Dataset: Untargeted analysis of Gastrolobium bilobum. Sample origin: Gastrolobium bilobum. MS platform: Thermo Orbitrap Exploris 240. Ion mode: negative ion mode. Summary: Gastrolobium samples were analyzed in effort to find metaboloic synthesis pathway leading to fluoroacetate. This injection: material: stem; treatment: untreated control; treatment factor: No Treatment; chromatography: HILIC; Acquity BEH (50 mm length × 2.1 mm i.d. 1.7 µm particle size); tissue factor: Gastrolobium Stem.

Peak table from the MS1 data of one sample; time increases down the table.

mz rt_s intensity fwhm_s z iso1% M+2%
329.1243 23 7.3e4 1 - - -
166.0510 23 5.0e4 4 - - -
244.9757 23 4.5e4 2 - - -
146.0540 23 8.4e4 2 - - -
171.8315 23 6.7e4 3 - - -
449.1861 23 5.1e4 1 - - -
134.8652 23 2.3e5 6 - - -
169.8341 23 1.2e5 3 - - -
147.0299 23 4.6e4 2 - - -
167.8367 23 8.6e4 3 - - -
167.9318 23 6.6e4 2 - - -
420.1513 23 2.0e5 1 1 20 -
210.0256 23 1.1e5 3 - - -
236.0412 23 1.0e5 2 - - -
141.8681 23 8.2e4 3 - - -
403.1613 23 6.0e4 1 - - -
175.9812 23 1.3e5 4 - - -
316.9093 23 7.4e4 5 - - -
199.9813 23 6.9e4 3 - - -
346.1145 23 6.4e4 2 - - -
191.8551 24 2.5e5 4 - - -
185.8657 24 1.2e5 3 - - -
129.9758 24 9.6e4 3 - - -
275.9060 24 7.9e4 4 - - -
143.8652 24 5.8e4 3 - - -
210.8673 24 5.6e4 3 - - -
124.9839 24 4.5e5 1 - - -
207.9186 24 3.5e5 23 - - -
194.8557 24 1.2e5 1 - - -
265.8773 24 8.8e4 2 - - -
366.8571 24 8.6e4 1 - - -
257.8192 24 5.4e5 1 - - -
255.8222 24 5.2e5 1 - - -
213.8835 24 2.7e5 1 - - -
196.8533 24 1.1e5 1 - - -
221.0456 24 7.5e4 2 - - -
198.8506 24 4.8e4 1 - - -
224.9088 24 5.1e5 10 - - -
212.8847 24 4.3e5 1 - - -
186.8976 24 3.2e5 1 - - -
163.0401 24 2.4e5 2 - - -
168.8871 24 2.2e5 1 - - -
197.8079 24 1.8e5 1 - - -
261.8925 24 1.8e5 1 - - -
259.8161 24 1.6e5 1 - - -
292.8963 24 1.6e5 1 - - -
297.8693 24 1.5e5 1 - - -
299.8662 24 1.3e5 1 - - -
188.8948 24 1.1e5 1 - - -
199.8050 24 9.4e4 1 - - -
229.9009 24 8.7e4 1 - - -
170.8841 24 8.1e4 1 - - -
249.1528 24 7.3e4 1 - - -
228.9046 24 5.7e4 1 - - -
122.8944 24 5.0e4 1 - - -
226.8241 24 4.8e4 1 - - -
153.8686 24 4.6e4 1 - - -
282.8411 24 2.0e5 1 - - -
224.8271 24 1.7e5 1 - - -
222.8299 24 1.7e5 1 - - -
263.8905 24 1.4e5 3 - - -
225.8699 24 8.1e4 2 - - -
225.9781 24 6.7e4 4 - - -
342.8927 24 6.0e4 1 - - -
382.1621 24 5.6e4 1 - - -
180.9189 24 5.0e4 1 - - -
284.8380 24 1.3e5 2 - - -
383.8472 24 7.4e4 1 - - -
197.8522 24 7.1e4 1 - - -
232.8585 24 6.9e4 1 - - -
304.0776 25 1.5e5 1 - - -
60.4745 25 8.2e4 6 - - -
246.8644 25 7.4e4 4 - - -
251.8458 25 1.8e5 4 - - -
68.0016 25 1.0e5 4 - - -
231.8832 25 7.4e4 1 - - -
130.9922 25 6.0e4 1 - - -
304.0863 25 5.5e5 7 - - -
311.8570 25 2.4e5 7 - - -
146.0346 25 6.2e4 1 - - -
208.0322 25 5.5e4 1 - - -
333.8994 25 4.7e4 1 - - -
426.1154 25 1.8e5 2 - - -
405.0374 25 1.2e5 7 - - -
220.9270 25 1.0e5 2 - - -
60.4752 25 1.0e5 6 - - -
352.9923 25 8.1e4 2 - - -
474.0408 25 5.3e4 2 - - -
425.1344 25 5.2e4 1 - - -
62.9854 25 2.2e5 1 - - -
341.9428 25 1.3e5 2 - - -
244.9039 25 8.9e4 7 - - -
161.9089 25 8.7e4 1 - - -
186.9059 25 2.3e5 6 - - -
278.8648 25 1.8e5 5 - - -
159.9191 25 1.7e5 6 - - -
363.1198 25 1.2e5 3 - - -
251.8897 25 1.2e5 3 - - -
331.9225 25 7.3e4 1 - - -
382.8397 25 2.5e5 6 - - -
343.9222 25 1.8e5 2 - - -
206.9101 25 1.3e5 5 - - -
161.8846 25 1.3e5 4 - - -
197.9064 25 9.5e4 2 - - -
276.8679 26 4.6e5 6 - - -
360.9153 26 1.1e5 3 - - -
212.9109 26 8.4e4 2 - - -
190.9164 26 4.9e4 1 - - -
149.9136 26 2.6e5 7 - - -
163.9120 26 1.1e5 3 - - -
290.0703 26 1.1e5 5 - - -
351.8606 26 7.8e4 1 - - -
286.8967 26 5.3e5 6 - - -
313.9350 26 1.2e5 3 - - -
348.8691 26 5.7e4 2 - - -
334.8837 26 2.4e5 6 - - -
260.8975 26 2.2e5 3 - - -
237.8865 26 1.4e5 7 - - -
121.0295 26 1.2e5 2 - - -
219.9191 26 9.7e4 6 - - -
323.9534 26 8.3e4 1 - - -
252.9161 26 8.1e4 7 - - -
236.9092 26 7.6e4 2 - - -
317.9266 26 6.8e4 2 - - -
147.9631 26 6.3e4 1 - - -
259.8777 26 3.3e5 6 - - -
338.8751 26 1.6e5 6 - - -
283.9021 26 1.2e5 2 - - -
103.9185 26 9.0e4 3 - - -
263.0158 26 1.3e5 8 - - -
233.8785 26 1.3e5 3 - - -
399.8297 26 1.1e5 3 - - -
301.8913 26 6.2e4 1 - - -
60.9752 26 5.6e4 2 - - -
192.9195 26 5.6e4 1 - - -
288.9113 27 2.9e5 7 - - -
365.8495 27 9.7e4 7 - - -
483.1260 27 1.9e5 2 - - -
316.9313 27 1.5e5 6 - - -
227.0592 27 1.4e5 3 - - -
416.8193 27 5.7e4 2 - - -
103.9209 27 1.8e5 4 - - -
379.1611 27 1.1e5 2 - - -
60.9753 27 4.8e4 1 - - -
332.8952 27 2.1e5 4 - - -
204.9320 27 1.4e5 3 - - -
163.9288 27 1.0e5 3 - - -
332.8839 27 7.5e4 5 - - -
451.0927 27 6.2e4 1 - - -
171.9469 27 6.0e4 1 - - -
224.8272 27 5.7e4 1 - - -
159.8868 27 2.0e5 7 - - -
222.8741 27 1.7e5 7 - - -
246.9273 27 1.2e5 5 - - -
279.9276 27 8.6e4 5 - - -
204.0855 27 6.8e4 3 - - -
187.8610 27 5.4e4 2 - - -
193.9107 27 1.9e5 5 - - -
68.0016 27 1.3e5 3 - - -
211.9213 27 1.2e5 4 - - -
368.9663 27 1.2e5 5 - - -
126.9050 27 5.9e4 1 - - -
247.9175 27 3.2e5 7 - - -
450.0889 27 2.2e5 2 - - -
389.0637 27 1.9e5 7 - - -
266.9121 28 2.1e5 6 - - -
227.0549 28 1.6e5 4 - - -
316.9208 28 1.5e5 5 - - -
209.9490 28 1.1e5 6 - - -
265.9028 28 6.2e4 1 - - -
215.8803 28 8.2e4 3 - - -
132.8679 28 7.2e4 1 - - -
134.8946 28 3.7e5 5 - - -
180.9187 28 8.4e4 1 - - -
290.9084 28 1.2e5 7 - - -
449.1857 28 1.2e5 2 - - -
310.8601 28 6.5e4 4 - - -
273.8835 28 4.0e5 6 - - -
188.9041 28 1.5e5 6 - - -
246.8951 28 4.3e5 7 - - -
319.8889 28 1.3e5 1 - - -
261.8745 28 1.1e5 4 - - -
250.9197 28 7.1e4 2 - - -
202.9288 28 6.4e4 1 - - -
82.9719 28 4.5e4 1 - - -
394.1718 28 2.1e5 2 - - -
227.0596 28 1.3e5 3 - - -
316.7390 28 8.2e4 1 - - -
392.1564 28 7.3e4 1 - - -
113.9889 28 6.2e4 1 - - -
431.1930 28 5.5e4 1 - - -
168.9894 28 5.4e4 1 - - -
448.1826 29 4.8e5 2 - - -
103.9206 29 1.5e5 1 - - -
433.2078 29 8.6e4 2 - - -
201.9062 29 7.8e4 5 - - -
351.8609 29 7.4e4 3 - - -
284.9009 29 6.3e4 1 - - -
249.9223 29 2.2e5 7 - - -
226.9093 29 1.8e5 4 - - -
